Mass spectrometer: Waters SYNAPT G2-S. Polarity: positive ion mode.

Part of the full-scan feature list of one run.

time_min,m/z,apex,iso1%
2.41,269.136,2.8e3,-
2.41,229.105,2.8e3,-
2.41,224.029,2.6e3,-
2.41,182.058,1.8e3,-
2.41,253.105,1.7e3,-
2.41,159.117,1.3e3,-
2.41,237.110,8.1e2,-
2.47,209.079,2.8e3,-
2.47,233.082,1.7e3,-
2.47,311.182,1.5e3,-
2.47,283.151,1.4e3,-
2.47,137.096,1.4e3,-
2.47,351.141,1.3e3,-
2.47,346.130,1.2e3,-
2.47,323.147,7.3e2,-
2.53,470.201,2.9e3,-
2.53,353.156,1.4e3,-
2.53,318.227,1.3e3,-
2.53,133.065,1.3e3,-
2.53,291.121,1.2e3,-
2.53,369.115,1.2e3,-
2.53,417.172,1.2e3,-
2.53,145.065,5.0e2,-
2.61,211.028,2.1e3,-
2.61,194.119,1.9e3,-
2.61,131.086,1.5e3,-
2.61,261.072,1.3e3,-
2.61,232.028,1.2e3,-
2.61,141.018,9.8e2,-
2.61,151.112,7.7e2,-
2.61,264.122,7.5e2,-
2.66,306.097,2.5e3,-
2.66,267.157,1.7e3,-
2.66,471.182,1.7e3,-
2.66,471.217,1.4e3,-
2.66,195.100,9.1e2,-
2.66,453.171,8.9e2,-
2.66,451.157,8.0e2,-
2.66,233.153,5.2e2,-
2.74,217.158,2.7e3,-
2.74,251.126,2.5e3,-
2.74,207.138,1.9e3,-
2.74,307.152,5.6e2,-
2.80,489.193,2.3e3,-
2.80,265.104,1.9e3,-
2.80,409.109,1.8e3,-
2.80,249.147,7.6e2,-
2.88,315.123,2.7e3,-
2.88,332.151,7.6e2,-
2.94,109.065,2.8e3,-
2.94,281.135,2.4e3,-
2.94,120.081,2.3e3,-
2.94,111.081,2.2e3,-
2.94,197.080,2.0e3,-
2.94,265.119,1.2e3,-
2.94,326.136,7.4e2,-
3.00,302.141,2.8e3,-
3.00,148.040,1.4e3,-
3.00,275.129,1.1e3,-
3.00,235.095,8.5e2,-
3.00,161.133,6.5e2,-
3.00,239.060,6.0e2,-
3.00,219.174,5.0e2,-
3.08,231.061,2.1e3,-
3.08,469.167,1.5e3,-
3.08,325.163,1.0e3,-
3.08,371.130,6.4e2,-
3.08,143.086,5.9e2,-
3.08,152.985,3.7e2,-
3.14,243.119,2.2e3,-
3.14,140.068,2.0e3,-
3.14,252.125,1.5e3,-
3.14,370.129,1.3e3,-
3.14,421.145,1.2e3,-
3.14,416.076,1.1e3,-
3.14,297.166,1.0e3,-
3.14,465.173,8.6e2,-
3.22,187.112,1.7e3,-
3.22,319.131,1.5e3,-
3.22,219.138,1.3e3,-
3.22,173.132,1.1e3,-
3.22,455.223,1.1e3,-
3.22,149.023,8.2e2,-
3.22,289.106,4.3e2,-
3.22,389.119,3.9e2,-
3.28,309.130,2.5e3,-
3.28,492.184,8.4e2,-
3.28,337.091,4.2e2,-
3.36,287.147,2.7e3,-
3.36,401.114,2.6e3,-
3.36,429.116,2.2e3,-
3.36,454.208,1.7e3,-
3.36,273.167,1.4e3,-
3.36,337.161,1.1e3,-
3.36,305.186,1.0e3,-
3.36,207.068,1.0e3,-
3.36,123.117,9.8e2,-
3.36,247.095,9.0e2,-
3.36,408.132,8.3e2,-
3.36,194.118,7.8e2,-
3.36,221.153,6.5e2,-
3.41,259.096,1.8e3,-
3.41,409.180,1.3e3,-
3.41,283.111,6.7e2,-
3.41,279.158,5.6e2,-
3.41,282.221,3.9e2,-
3.41,220.112,3.7e2,-
3.47,135.081,2.9e3,-
3.47,147.077,2.5e3,-
3.47,209.079,2.3e3,-
3.47,239.125,2.0e3,-
3.47,469.178,1.9e3,-
3.47,450.177,1.7e3,-
3.47,117.070,1.2e3,-
3.47,261.110,6.7e2,-
3.47,227.884,3.0e2,-
3.55,423.163,1.9e3,-
3.55,191.106,1.8e3,-
3.55,447.197,1.7e3,-
3.55,279.122,7.4e2,-
3.55,468.254,7.3e2,-
3.55,181.122,4.0e2,-
3.55,191.932,3.5e2,-
3.61,113.986,2.7e3,-
3.61,365.120,2.5e3,-
3.61,471.217,2.5e3,-
3.61,195.100,1.3e3,-
3.61,219.064,9.6e2,-
3.61,399.158,7.7e2,-
3.61,283.085,6.8e2,-
3.69,249.111,2.2e3,-
3.69,165.055,1.8e3,-
3.69,231.100,1.7e3,-
3.69,401.142,1.6e3,-
3.69,131.950,7.5e2,-
3.69,111.968,2.9e2,-
3.75,167.107,2.3e3,-
3.75,405.113,2.0e3,-
3.75,121.101,1.7e3,-
3.75,229.082,1.5e3,-
3.75,223.097,1.2e3,-
3.75,153.067,4.1e2,-
3.75,213.922,3.9e2,-
3.75,116.951,3.6e2,-
3.75,246.894,3.1e2,-
3.83,233.117,2.0e3,-
3.83,313.161,1.6e3,-
3.83,263.089,1.6e3,-
3.83,413.180,8.2e2,-
3.83,177.091,5.4e2,-
3.83,237.149,3.7e2,-
3.89,191.143,2.7e3,-
3.89,199.180,2.2e3,-
3.89,407.131,2.2e3,-
3.89,367.134,2.1e3,-
3.89,423.126,1.7e3,-
3.89,173.133,1.7e3,-
3.89,490.265,1.1e3,-
3.89,223.907,5.6e2,-
3.89,101.940,4.9e2,-
3.89,188.938,3.9e2,-
3.89,173.961,2.6e2,-
3.94,251.126,2.3e3,-
3.94,326.195,1.5e3,-
3.94,269.135,1.5e3,-
3.94,193.123,1.3e3,-
3.94,391.135,1.2e3,-
3.94,195.087,4.4e2,-
3.94,156.890,3.7e2,-
3.94,184.886,3.4e2,-
3.94,135.993,3.1e2,-
4.02,133.086,1.6e3,-
4.02,399.162,1.5e3,-
4.02,136.931,1.1e3,-
4.02,214.918,4.7e2,-
4.08,451.192,2.2e3,-
4.08,471.181,1.8e3,-
4.08,455.191,7.4e2,-
4.08,179.065,6.9e2,-
4.08,309.077,3.2e2,-
4.16,221.116,1.2e3,-
4.16,474.201,9.3e2,-
4.16,279.155,4.0e2,-
4.22,287.203,2.2e3,-
4.22,512.279,1.5e3,43
4.22,227.126,1.1e3,-
4.22,413.140,1.0e3,-
4.22,435.200,6.3e2,-
4.30,205.122,2.6e3,-
4.30,133.101,2.6e3,-
4.30,143.086,2.5e3,-
4.30,119.086,2.1e3,-
4.30,183.116,2.1e3,-
4.30,128.062,2.0e3,-
4.30,131.086,2.0e3,-
4.30,409.182,1.9e3,-
4.30,189.128,1.8e3,-
4.30,235.095,1.8e3,-
4.30,109.101,1.7e3,-
4.30,117.070,1.3e3,-
